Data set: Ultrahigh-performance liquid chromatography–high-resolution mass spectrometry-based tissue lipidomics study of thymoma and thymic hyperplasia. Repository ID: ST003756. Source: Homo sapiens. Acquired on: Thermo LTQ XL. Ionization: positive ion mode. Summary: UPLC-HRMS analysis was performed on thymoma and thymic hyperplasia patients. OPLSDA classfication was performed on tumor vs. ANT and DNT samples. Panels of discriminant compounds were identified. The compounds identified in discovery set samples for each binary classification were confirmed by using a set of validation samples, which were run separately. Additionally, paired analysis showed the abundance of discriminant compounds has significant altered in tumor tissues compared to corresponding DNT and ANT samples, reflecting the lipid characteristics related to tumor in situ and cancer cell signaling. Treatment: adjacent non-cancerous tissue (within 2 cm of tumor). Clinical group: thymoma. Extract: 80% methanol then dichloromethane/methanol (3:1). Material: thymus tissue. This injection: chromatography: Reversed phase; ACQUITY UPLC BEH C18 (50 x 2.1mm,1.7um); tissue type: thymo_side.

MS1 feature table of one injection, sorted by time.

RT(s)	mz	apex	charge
631	162.075	1.7e3	-
631	759.219	1.6e3	-
631	132.137	1.3e3	-
632	628.548	3.3e3	-
632	124.075	1.6e3	-
633	198.634	2.1e3	-
633	832.245	1.8e3	-
633	468.387	1.3e3	-
634	503.317	1.6e3	-
634	224.956	1.5e3	-
634	296.258	1.1e3	-
636	198.635	2.6e3	-
636	618.169	1.5e3	-
636	494.967	1.1e3	-
637	196.750	4.8e3	-
637	551.629	3.4e3	-
637	260.221	3.1e3	-
637	157.097	1.6e3	-
637	103.094	1.2e3	-
637	105.069	1.2e3	-
637	426.996	1.1e3	-
638	181.101	1.8e3	-
638	196.117	1.7e3	-
638	355.038	1.5e3	-
638	280.096	1.4e3	-
638	293.961	1.3e3	-
638	310.988	1.1e3	-
639	629.552	1.5e3	-
639	238.050	1.4e3	-
639	314.341	1.2e3	-
639	424.361	1.1e3	-
639	306.242	1.1e3	-
640	724.607	1.5e3	-
640	179.063	1.5e3	-
640	156.149	1.4e3	-
640	444.403	1.3e3	-
640	185.164	1.2e3	-
640	216.159	1.2e3	-
641	965.888	1.6e3	-
641	241.474	1.5e3	-
